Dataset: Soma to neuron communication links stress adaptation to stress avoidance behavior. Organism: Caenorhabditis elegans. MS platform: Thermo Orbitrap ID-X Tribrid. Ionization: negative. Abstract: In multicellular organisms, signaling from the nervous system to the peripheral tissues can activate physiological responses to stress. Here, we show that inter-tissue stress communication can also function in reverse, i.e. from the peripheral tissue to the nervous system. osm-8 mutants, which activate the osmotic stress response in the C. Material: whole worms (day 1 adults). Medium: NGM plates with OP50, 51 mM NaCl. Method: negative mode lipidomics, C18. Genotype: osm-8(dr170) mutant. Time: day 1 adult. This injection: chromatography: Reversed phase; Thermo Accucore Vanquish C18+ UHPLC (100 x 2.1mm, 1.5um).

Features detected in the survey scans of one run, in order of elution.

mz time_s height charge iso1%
457.1385 56 8.6e4 - -
371.1017 56 8.6e4 - -
337.2017 56 6.0e4 - -
294.1346 56 5.2e4 - -
471.1539 56 5.2e4 - -
365.1963 56 5.1e4 - -
329.1757 56 4.9e4 - -
282.2073 56 4.7e4 - -
425.2174 56 4.1e4 - -
358.1952 56 4.0e4 - -
357.1186 56 3.7e4 - -
439.9989 58 1.3e5 - -
325.1655 58 1.2e5 - -
367.2121 58 7.6e4 - -
349.2016 58 7.5e4 - -
291.9973 58 7.4e4 - -
412.9800 58 6.9e4 - -
454.0513 58 6.4e4 - -
300.9630 58 6.4e4 - -
425.2539 58 3.9e4 - -
323.1862 60 9.9e4 - -
267.1435 60 7.6e4 - -
313.0970 60 7.5e4 - -
359.2435 60 7.5e4 - -
455.0482 60 6.6e4 - -
283.0284 60 5.4e4 - -
347.1860 60 5.4e4 - -
297.0470 61 1.9e5 - -
385.2591 61 1.4e5 - -
273.1706 61 1.2e5 - -
297.2069 61 1.2e5 - -
460.2267 61 6.5e4 - -
300.1532 61 4.0e4 - -
273.1494 63 7.7e4 - -
441.3219 63 6.2e4 - -
421.2441 63 5.4e4 - -
591.3021 63 4.2e4 - -
299.1862 64 2.1e5 - -
297.1064 64 1.5e5 - -
429.2490 64 1.1e5 - -
543.2233 64 1.1e5 - -
544.2249 64 9.4e4 - -
333.2070 64 8.6e4 - -
341.1235 64 8.4e4 - -
353.2330 64 8.1e4 - -
357.0135 64 7.7e4 - -
381.2280 64 7.6e4 - -
385.0626 64 7.3e4 - -
274.1012 64 6.9e4 - -
547.2390 64 5.5e4 - -
415.1606 64 5.5e4 - -
489.2338 66 1.5e5 - -
321.1553 66 1.4e5 - -
371.2071 66 1.3e5 - -
422.2310 66 1.3e5 - -
534.2273 66 1.3e5 - -
373.0085 66 1.2e5 - -
341.2329 66 1.2e5 - -
297.1706 66 1.2e5 - -
487.2541 66 1.1e5 - -
545.2967 66 9.8e4 - -
547.3122 66 8.8e4 - -
417.2489 66 8.6e4 - -
437.0245 66 7.4e4 - -
349.1863 66 7.3e4 - -
323.2225 66 7.1e4 - -
289.0927 66 6.3e4 - -
411.2020 66 6.1e4 - -
373.2592 66 5.7e4 - -
301.2170 66 4.8e4 - -
257.0666 66 4.6e4 - -
299.0059 67 1.9e5 - -
405.2127 67 1.7e5 - -
347.2071 67 1.5e5 - -
476.1920 67 1.4e5 - -
416.0216 67 1.4e5 - -
535.3120 67 1.2e5 - -
317.9765 67 1.2e5 - -
376.1874 67 1.0e5 - -
519.2443 67 9.8e4 - -
397.2226 67 9.8e4 - -
351.2171 67 9.6e4 - -
471.2595 67 9.2e4 - -
413.1816 67 8.8e4 - -
287.2226 67 8.3e4 - -
332.1430 67 7.6e4 - -
549.2551 67 7.6e4 - -
321.1916 67 7.5e4 - -
595.2964 67 7.3e4 - -
515.2493 67 6.8e4 - -
390.1845 67 6.6e4 - -
485.3110 67 6.4e4 - -
297.0971 67 6.0e4 - -
301.0927 67 5.5e4 - -
515.3221 67 5.1e4 - -
575.3066 67 5.0e4 - -
331.1760 69 2.2e5 - -
311.1863 69 1.6e5 - -
361.1500 69 1.6e5 - -
427.0553 69 1.5e5 - -
